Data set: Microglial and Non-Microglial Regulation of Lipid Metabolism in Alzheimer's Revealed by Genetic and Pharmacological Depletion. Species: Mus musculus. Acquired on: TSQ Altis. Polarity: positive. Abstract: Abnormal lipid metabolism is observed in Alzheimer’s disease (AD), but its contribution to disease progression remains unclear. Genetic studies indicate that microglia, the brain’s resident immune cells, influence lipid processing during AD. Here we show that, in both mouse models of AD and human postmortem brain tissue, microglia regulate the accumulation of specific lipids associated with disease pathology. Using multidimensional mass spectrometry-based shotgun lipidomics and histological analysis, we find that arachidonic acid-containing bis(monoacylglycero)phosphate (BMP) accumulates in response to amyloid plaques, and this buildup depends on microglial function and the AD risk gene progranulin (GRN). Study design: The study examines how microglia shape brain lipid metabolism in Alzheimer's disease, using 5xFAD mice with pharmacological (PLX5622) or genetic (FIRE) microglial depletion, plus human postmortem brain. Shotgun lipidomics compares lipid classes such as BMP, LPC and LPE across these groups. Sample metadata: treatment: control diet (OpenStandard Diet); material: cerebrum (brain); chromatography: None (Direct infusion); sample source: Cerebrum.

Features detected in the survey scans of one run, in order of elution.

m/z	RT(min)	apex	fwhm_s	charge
977.9	1.28	2.7e5	8	-
881.7	1.28	2.4e5	19	-
671.3	1.28	1.9e5	28	-
975.6	1.28	1.8e5	17	-
643.4	1.28	1.5e5	12	-
614.2	1.28	1.4e5	34	-
829.8	1.30	3.8e5	10	-
673.9	1.30	3.5e5	7	-
965.6	1.30	2.7e5	30	-
872.3	1.30	2.6e5	11	-
981.7	1.30	2.6e5	20	-
980.0	1.30	2.5e5	7	-
993.3	1.30	2.5e5	13	-
973.2	1.31	2.4e5	17	-
601.9	1.31	1.9e5	11	-
715.2	1.31	1.8e5	11	-
657.7	1.31	1.6e5	6	-
607.1	1.31	1.2e5	9	-
863.7	1.32	2.9e5	18	-
964.4	1.32	2.2e5	19	-
988.1	1.32	2.1e5	11	-
948.4	1.32	2.1e5	9	-
603.3	1.32	2.0e5	19	-
636.5	1.32	1.4e5	15	-
716.3	1.34	2.9e5	19	-
895.4	1.34	2.6e5	34	-
889.6	1.34	2.2e5	12	-
927.1	1.34	2.2e5	23	-
641.4	1.34	1.6e5	41	-
644.2	1.34	1.6e5	7	-
636.0	1.34	1.6e5	11	-
612.9	1.34	1.5e5	20	-
661.1	1.34	1.5e5	3	-
642.5	1.34	1.4e5	10	-
656.3	1.34	1.3e5	19	-
980.4	1.35	2.4e5	6	-
867.5	1.35	2.4e5	28	-
932.1	1.35	2.4e5	25	-
891.6	1.35	2.3e5	8	-
946.4	1.35	2.3e5	12	-
974.0	1.35	2.3e5	9	-
985.1	1.35	2.1e5	16	-
614.6	1.35	1.6e5	11	-
610.8	1.35	1.2e5	9	-
880.2	1.36	2.7e5	12	-
928.3	1.36	2.7e5	20	-
950.5	1.36	2.5e5	33	-
908.2	1.36	2.5e5	11	-
877.3	1.36	2.1e5	5	-
625.8	1.36	1.1e5	11	-
845.0	1.38	3.2e5	11	-
951.1	1.38	2.8e5	18	-
688.3	1.38	2.1e5	17	-
977.6	1.38	2.1e5	7	-
876.0	1.38	1.8e5	12	-
875.2	1.38	1.5e5	10	-
705.7	1.39	2.6e5	6	-
729.1	1.39	2.5e5	22	-
930.2	1.39	2.3e5	14	-
612.3	1.39	1.6e5	18	-
853.3	1.40	3.2e5	6	-
862.0	1.40	2.6e5	8	-
974.3	1.40	2.3e5	4	1
861.0	1.40	2.0e5	12	-
980.1	1.40	1.9e5	13	-
618.0	1.40	1.2e5	8	-
919.9	1.42	2.6e5	17	-
962.0	1.42	2.5e5	47	-
918.9	1.42	2.3e5	41	-
964.9	1.42	2.2e5	26	-
871.0	1.42	2.1e5	9	-
976.2	1.42	2.1e5	19	-
669.7	1.42	2.1e5	10	-
630.2	1.42	1.4e5	8	-
828.2	1.43	4.6e5	8	-
884.7	1.43	3.3e5	61	-
745.2	1.43	3.2e5	10	-
929.6	1.43	2.9e5	9	-
726.2	1.43	2.7e5	10	-
983.2	1.43	2.5e5	2	-
944.5	1.43	2.4e5	45	-
903.9	1.43	2.2e5	7	-
972.2	1.43	2.2e5	17	-
890.3	1.43	2.1e5	21	-
858.0	1.43	1.9e5	9	-
635.5	1.43	1.5e5	22	-
638.0	1.43	1.3e5	12	-
732.6	1.44	7.1e5	19	-
876.7	1.44	3.2e5	21	-
883.5	1.44	3.2e5	42	-
998.6	1.44	2.8e5	14	-
923.4	1.44	2.7e5	14	-
924.3	1.44	2.5e5	16	-
689.3	1.44	2.4e5	22	-
978.7	1.44	2.2e5	24	-
867.2	1.44	2.1e5	7	-
615.8	1.44	1.7e5	5	-
650.5	1.44	1.5e5	5	-
641.0	1.44	1.4e5	6	-
730.2	1.46	4.2e5	6	-
615.3	1.46	2.3e5	36	-
914.5	1.47	3.9e5	8	-
920.5	1.47	2.4e5	20	-
906.0	1.47	2.2e5	13	-
635.1	1.47	1.8e5	58	-
911.0	1.47	1.6e5	5	-
852.4	1.48	3.5e5	27	-
934.1	1.48	2.7e5	28	-
984.6	1.48	2.5e5	3	-
918.4	1.48	2.5e5	22	-
974.7	1.48	2.4e5	10	-
989.2	1.48	2.4e5	20	-
955.6	1.48	2.3e5	13	-
661.3	1.48	1.8e5	6	-
618.6	1.48	1.6e5	7	-
624.7	1.48	1.4e5	12	-
999.4	1.50	3.3e5	9	-
880.4	1.50	2.8e5	8	1
749.8	1.50	2.7e5	7	-
878.0	1.50	2.3e5	8	-
954.3	1.50	2.2e5	14	-
829.9	1.50	2.1e5	5	-
657.2	1.50	1.4e5	4	-
906.6	1.51	2.7e5	6	-
983.2	1.51	2.5e5	17	-
981.2	1.51	2.0e5	7	-
639.7	1.51	1.6e5	6	-
649.1	1.51	1.5e5	10	-
619.2	1.51	1.5e5	24	-
866.2	1.52	2.7e5	14	-
717.2	1.52	2.1e5	7	-
660.8	1.52	1.5e5	16	-
931.3	1.54	2.4e5	19	-
904.7	1.54	2.3e5	31	-
939.1	1.54	1.8e5	6	-
917.1	1.55	3.1e5	12	-
728.7	1.55	2.6e5	15	-
957.4	1.55	2.5e5	47	-
967.0	1.55	2.3e5	15	1
997.3	1.55	2.0e5	22	-
620.6	1.55	1.0e5	4	-
911.5	1.56	2.5e5	32	-
645.2	1.56	2.4e5	38	-
714.3	1.56	2.2e5	11	-
628.8	1.56	7.2e4	6	-
990.4	1.58	3.3e5	17	1
888.2	1.58	3.0e5	8	1
948.4	1.58	2.5e5	5	-
686.5	1.58	1.7e5	10	-
630.0	1.58	1.6e5	10	-
623.8	1.58	1.6e5	8	-
605.1	1.58	1.6e5	6	-
661.9	1.58	1.3e5	10	-
877.3	1.59	2.7e5	9	-
720.8	1.59	2.5e5	7	-
891.2	1.59	2.3e5	12	1
636.5	1.59	1.6e5	11	-
610.8	1.59	1.5e5	29	-
662.9	1.59	1.5e5	7	-
609.0	1.59	1.2e5	18	-
613.2	1.60	1.7e5	17	-
823.1	1.62	4.5e5	8	-
865.6	1.62	3.4e5	59	-
896.5	1.62	3.4e5	32	-
718.5	1.62	3.1e5	28	-
688.6	1.62	2.7e5	30	-
980.5	1.62	2.6e5	9	-
888.5	1.62	2.5e5	48	-
963.2	1.62	2.4e5	33	-
927.8	1.62	2.4e5	19	-
982.5	1.62	2.4e5	20	-
950.4	1.62	2.3e5	14	-
687.1	1.62	2.2e5	29	-
924.7	1.62	2.0e5	10	-
731.9	1.63	3.9e5	10	-
878.6	1.63	3.4e5	31	-
948.8	1.63	2.8e5	16	-
894.0	1.63	2.3e5	46	-
928.9	1.63	2.3e5	12	-
922.4	1.63	2.0e5	14	-
663.6	1.63	1.9e5	24	-
870.2	1.63	1.9e5	7	-
609.7	1.63	1.7e5	10	-
606.8	1.63	9.7e4	7	-
691.2	1.64	3.4e5	26	-
688.1	1.64	2.7e5	13	-
944.9	1.64	2.3e5	18	-
621.0	1.64	2.3e5	11	-
873.2	1.64	2.1e5	4	-
976.1	1.64	2.1e5	6	-
956.5	1.64	2.0e5	14	-
628.5	1.64	1.6e5	30	-
642.8	1.64	1.2e5	5	-
913.8	1.66	4.9e5	26	-
864.2	1.66	2.6e5	14	-
941.8	1.66	2.5e5	18	-
993.5	1.66	2.5e5	18	-
931.6	1.66	2.3e5	18	-
988.1	1.66	2.0e5	14	-
677.9	1.66	1.6e5	6	-
648.0	1.66	1.5e5	18	-
727.3	1.67	3.0e5	6	-
902.7	1.67	3.0e5	37	-
869.2	1.67	2.9e5	8	-
934.5	1.67	2.5e5	21	-
907.0	1.67	2.0e5	18	-
978.3	1.67	1.9e5	14	-
660.2	1.67	1.7e5	31	-
926.0	1.67	1.7e5	5	-
658.1	1.67	1.3e5	23	-
828.6	1.68	4.8e5	30	-
975.7	1.68	2.6e5	17	-
863.4	1.68	2.5e5	13	-
927.3	1.68	2.2e5	8	-
827.5	1.70	3.4e5	16	-
690.2	1.70	2.7e5	9	-
947.9	1.70	2.2e5	11	-
702.6	1.70	2.1e5	10	-
606.0	1.70	1.3e5	17	-
895.8	1.71	2.8e5	18	-
887.1	1.71	2.7e5	11	-
884.2	1.71	2.3e5	8	-
615.4	1.71	1.9e5	18	-
651.0	1.71	1.7e5	12	-
638.7	1.71	1.3e5	11	-
936.6	1.72	3.0e5	13	-
859.8	1.72	2.6e5	17	-
953.5	1.72	2.0e5	10	-
898.3	1.74	3.5e5	5	-
667.6	1.74	2.4e5	15	-
913.4	1.75	3.8e5	6	-
717.3	1.75	2.4e5	10	-
908.2	1.75	1.7e5	5	-
641.8	1.75	1.5e5	19	-
602.8	1.75	1.3e5	7	-
905.3	1.76	3.1e5	10	-
686.6	1.76	2.2e5	6	-
928.1	1.76	1.9e5	6	-
626.9	1.76	1.7e5	18	-
633.1	1.76	1.2e5	9	-
912.4	1.78	2.8e5	19	-
962.4	1.78	2.2e5	15	-
945.2	1.78	2.1e5	12	-
932.9	1.78	2.0e5	6	-
950.7	1.78	1.7e5	10	-
650.6	1.78	1.4e5	14	-
710.3	1.79	6.4e5	8	-
997.7	1.79	2.3e5	9	-
629.3	1.79	2.2e5	8	-
726.8	1.80	2.1e5	5	-
630.3	1.80	1.7e5	8	-
657.5	1.80	1.7e5	32	-
615.7	1.80	1.5e5	7	-
655.7	1.80	1.2e5	7	-
976.6	1.82	2.7e5	22	-
907.5	1.82	2.6e5	8	-
859.3	1.82	2.5e5	8	-
879.2	1.82	2.4e5	5	-
880.0	1.82	2.4e5	18	-
877.1	1.82	2.3e5	10	-
677.3	1.82	2.2e5	16	-
652.1	1.82	2.0e5	6	-
927.7	1.82	2.0e5	9	-
661.7	1.82	1.7e5	24	-
628.8	1.82	1.4e5	15	-
685.2	1.82	1.4e5	12	-
979.7	1.83	3.5e5	9	-
956.8	1.83	2.6e5	38	1
998.6	1.83	2.5e5	15	-
992.5	1.83	2.2e5	24	-
714.6	1.84	2.5e5	19	-
921.6	1.84	2.3e5	16	-
971.6	1.84	2.3e5	9	-
955.3	1.84	2.1e5	8	-
978.6	1.84	1.8e5	4	-
613.3	1.84	1.7e5	11	-
668.1	1.84	1.3e5	9	-
644.6	1.84	1.2e5	8	-
670.8	1.84	1.1e5	7	-
608.4	1.84	1.1e5	13	-
830.1	1.86	3.7e5	4	-
601.7	1.86	2.8e5	6	-
973.5	1.86	2.3e5	5	-
932.6	1.86	2.0e5	14	-
615.0	1.86	2.0e5	6	-
917.0	1.87	2.8e5	9	-
690.1	1.87	2.1e5	10	-
964.3	1.87	2.0e5	13	-
934.2	1.87	2.0e5	12	-
952.3	1.88	2.1e5	9	-
612.5	1.88	1.2e5	8	-
867.4	1.90	2.4e5	23	-
651.1	1.90	1.8e5	10	-
864.9	1.91	2.9e5	9	-
892.1	1.91	2.7e5	5	1
624.8	1.91	1.7e5	9	-
716.2	1.92	1.8e5	8	-
667.7	1.92	1.3e5	7	-
629.7	1.95	1.7e5	6	-
